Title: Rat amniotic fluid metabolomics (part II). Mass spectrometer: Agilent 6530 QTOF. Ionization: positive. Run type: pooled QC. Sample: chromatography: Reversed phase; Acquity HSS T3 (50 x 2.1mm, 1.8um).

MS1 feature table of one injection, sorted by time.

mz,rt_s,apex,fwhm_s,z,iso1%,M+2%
572.426,1375,4.3e3,5,-,-,-
621.468,1375,4.1e3,5,-,-,-
929.716,1375,3.9e3,7,-,-,-
898.588,1375,3.9e3,5,-,-,-
427.342,1375,2.5e4,2,1,25,13
279.160,1375,2.4e4,2,-,-,-
383.311,1375,2.3e4,3,1,22,-
679.516,1375,1.8e4,2,1,45,-
422.324,1375,1.6e4,3,-,-,-
607.442,1375,1.2e4,3,1,47,-
74.097,1375,1.0e4,4,-,-,-
571.431,1375,9.6e3,9,-,-,-
573.439,1375,9.0e3,10,-,-,-
149.024,1375,7.8e3,2,-,-,-
609.428,1375,6.5e3,10,-,-,-
384.207,1375,6.4e3,5,-,-,-
369.350,1375,4.8e3,14,-,-,-
346.259,1375,4.7e3,5,-,-,-
646.449,1375,4.3e3,3,-,-,-
894.562,1375,4.2e3,11,1,61,84
167.066,1375,4.1e3,4,-,-,-
846.562,1375,4.1e3,6,-,-,-
280.235,1375,3.9e3,3,-,-,-
775.515,1376,1.8e4,2,1,52,-
697.483,1376,1.3e4,4,1,49,31
639.467,1376,1.0e4,5,-,-,-
301.143,1376,8.8e3,7,-,-,-
828.539,1376,8.0e3,5,-,-,-
880.568,1376,7.8e3,5,1,54,-
820.553,1376,4.5e3,13,1,71,-
917.711,1376,4.4e3,14,-,-,-
655.444,1376,4.4e3,10,-,-,-
596.449,1376,4.4e3,4,-,-,-
813.558,1376,4.2e3,6,-,-,-
659.455,1376,3.9e3,14,1,57,-
915.694,1376,3.9e3,18,1,70,-
891.702,1376,9.2e3,19,1,66,-
57.071,1376,6.6e3,6,-,-,-
645.442,1376,5.8e3,6,-,-,-
829.553,1376,4.8e3,4,-,-,-
411.252,1377,2.2e4,5,1,29,-
453.335,1377,1.2e4,13,1,38,-
181.622,1377,1.0e4,4,2,28,-
293.247,1377,7.0e3,3,-,-,-
613.268,1377,6.8e3,9,-,-,-
481.354,1377,5.6e3,6,-,-,-
161.111,1377,4.4e3,6,-,-,-
495.401,1377,2.0e4,4,-,-,-
371.227,1377,1.9e4,3,-,-,-
389.201,1377,8.0e3,2,-,-,-
349.271,1377,6.7e3,5,-,-,-
687.479,1377,5.6e3,5,-,-,-
534.371,1377,5.1e3,5,-,-,-
295.679,1377,4.5e3,3,-,-,-
497.361,1378,2.5e4,7,1,35,-
168.983,1378,1.8e4,20,1,17,-
475.358,1378,1.5e4,7,1,35,-
116.986,1378,7.5e3,7,-,-,-
267.179,1378,3.9e3,4,-,-,-
599.463,1379,2.6e4,6,1,43,26
145.955,1379,2.1e4,6,1,9,17
167.014,1379,1.6e4,5,-,-,-
129.979,1379,5.5e3,6,-,-,-
407.320,1379,5.2e3,3,-,-,-
174.957,1379,5.2e3,7,-,-,-
336.221,1379,4.7e3,6,-,-,-
395.224,1379,4.4e3,4,-,-,-
738.481,1379,3.9e3,7,-,-,-
99.970,1379,2.0e4,7,-,-,-
140.995,1379,1.7e4,6,-,-,-
474.363,1379,9.7e3,8,-,-,-
101.965,1379,7.4e3,6,-,-,-
694.452,1379,5.5e3,2,2,62,-
213.640,1379,4.9e3,6,-,-,-
716.465,1379,4.3e3,3,-,-,-
158.012,1379,3.9e3,6,-,-,-
98.962,1379,3.8e3,5,-,-,-
309.210,1380,1.9e4,3,1,20,-
350.237,1380,1.7e4,3,-,-,-
409.238,1380,1.6e4,3,-,-,-
547.427,1380,8.7e3,5,-,-,-
650.420,1380,8.1e3,4,2,58,-
141.962,1380,5.8e3,7,-,-,-
175.622,1380,5.0e3,3,-,-,-
641.467,1380,4.6e3,6,-,-,-
639.455,1380,1.2e4,6,1,45,-
628.419,1380,8.0e3,4,-,-,-
445.361,1380,7.7e3,6,1,44,-
628.908,1380,4.6e3,3,-,-,-
347.227,1381,2.7e4,3,1,22,-
279.231,1381,1.9e4,10,-,-,-
575.457,1381,1.2e4,5,-,-,-
251.200,1381,1.0e4,4,-,-,-
336.325,1381,9.5e3,3,-,-,-
174.117,1381,8.6e3,3,-,-,-
812.542,1381,8.3e3,8,-,-,-
584.388,1381,7.9e3,3,2,60,-
649.416,1381,7.5e3,7,-,-,-
142.991,1381,6.0e3,6,-,-,-
567.405,1381,5.7e3,3,-,-,-
655.429,1381,5.6e3,6,1,47,-
499.368,1381,5.5e3,9,-,-,-
405.367,1381,4.9e3,5,-,-,-
640.538,1381,4.5e3,5,-,-,-
280.231,1381,4.2e3,3,-,-,-
651.414,1381,2.3e4,5,1,39,-
317.224,1381,2.2e4,3,2,42,-
451.374,1381,1.4e4,6,-,-,-
644.413,1381,1.2e4,5,-,-,-
433.364,1381,8.6e3,5,-,-,-
540.359,1381,6.9e3,3,2,59,-
523.423,1381,6.0e3,3,-,-,-
560.393,1381,4.8e3,3,-,-,-
560.464,1381,3.9e3,5,-,-,-
496.339,1382,1.1e4,4,-,-,-
297.243,1382,8.7e3,4,-,-,-
794.537,1382,4.4e3,5,-,-,-
315.252,1382,4.2e3,3,-,-,-
773.549,1382,4.0e3,3,-,-,-
235.634,1382,2.7e4,4,-,-,-
493.212,1382,2.6e4,3,1,29,43
358.134,1382,2.3e4,3,-,-,-
512.864,1382,1.4e4,3,-,-,-
419.246,1382,1.1e4,3,-,-,-
494.358,1383,5.5e3,4,-,-,-
627.519,1383,4.7e3,6,-,-,-
645.290,1384,1.3e4,13,-,-,-
627.892,1384,5.0e3,6,-,-,-
57.075,1384,2.9e4,4,-,-,-
518.232,1384,2.6e4,10,1,40,14
855.473,1384,2.5e4,5,1,54,51
281.168,1384,4.7e3,4,-,-,-
951.444,1384,4.3e3,5,1,84,-
789.561,1384,4.2e3,7,-,-,-
60.086,1385,6.6e3,4,-,-,-
301.143,1385,4.7e3,10,-,-,-
787.558,1385,2.2e4,6,-,-,-
532.209,1385,1.1e4,6,1,49,-
367.337,1385,8.4e3,3,-,-,-
819.511,1385,5.7e3,4,-,-,-
801.542,1385,4.3e3,7,-,-,-
780.541,1386,1.3e4,3,1,55,26
815.548,1386,5.5e3,8,-,-,-
821.539,1386,4.9e3,5,-,-,-
581.240,1386,4.5e3,12,-,-,-
613.375,1386,2.4e4,5,-,-,-
626.885,1386,8.8e3,6,2,93,-
612.879,1386,8.5e3,6,-,-,-
608.390,1386,7.7e3,6,-,-,-
853.523,1386,6.9e3,6,2,95,-
808.551,1386,6.7e3,5,-,-,-
824.562,1386,5.5e3,6,-,-,-
689.489,1386,5.3e3,7,1,59,-
683.470,1386,4.1e3,3,-,-,-
628.886,1386,3.9e3,5,1,49,-
708.495,1387,3.0e4,4,2,70,-
658.452,1387,1.6e4,3,2,89,-
883.475,1387,1.1e4,6,-,-,-
671.461,1387,8.6e3,6,2,77,-
518.837,1387,6.7e3,4,-,-,-
617.871,1387,4.0e3,4,-,-,-
568.383,1387,1.7e4,4,2,68,-
519.397,1387,1.6e4,5,-,-,-
569.884,1387,8.3e3,3,-,-,-
548.376,1387,6.5e3,2,-,-,-
697.477,1387,5.7e3,5,2,86,-
951.648,1387,4.2e3,3,1,58,-
419.243,1388,3.1e4,4,2,54,-
493.208,1388,2.9e4,4,1,29,43
420.241,1388,1.9e4,3,2,49,-
374.245,1388,1.4e4,3,-,-,-
569.392,1388,1.3e4,3,-,-,-
772.542,1388,8.4e3,9,1,50,-
524.372,1388,7.2e3,7,-,-,-
412.255,1388,4.5e3,4,-,-,-
550.391,1388,4.0e3,4,-,-,-
756.546,1388,1.5e4,2,-,-,-
476.238,1388,1.4e4,4,-,-,-
557.881,1388,8.5e3,2,-,-,-
317.106,1388,7.8e3,5,-,-,-
655.421,1388,6.7e3,5,1,50,-
246.007,1388,5.2e3,5,-,-,-
625.897,1388,4.0e3,6,2,74,-
281.247,1389,3.0e4,5,1,19,-
358.133,1389,2.6e4,6,1,21,-
513.367,1389,1.6e4,4,2,57,-
187.622,1389,1.2e4,3,-,-,-
263.237,1389,1.2e4,3,-,-,-
512.360,1389,6.7e3,4,2,79,-
539.421,1389,6.4e3,2,-,-,-
200.084,1389,6.1e3,6,-,-,-
144.017,1389,5.7e3,5,-,-,-
373.247,1389,5.0e3,3,-,-,-
299.258,1389,8.7e3,7,1,23,-
523.432,1389,8.3e3,3,-,-,-
397.293,1389,7.2e3,6,-,-,-
318.232,1389,5.9e3,4,-,-,-
512.366,1389,5.2e3,6,-,-,-
661.456,1389,4.9e3,3,-,-,-
369.349,1389,4.4e3,5,-,-,-
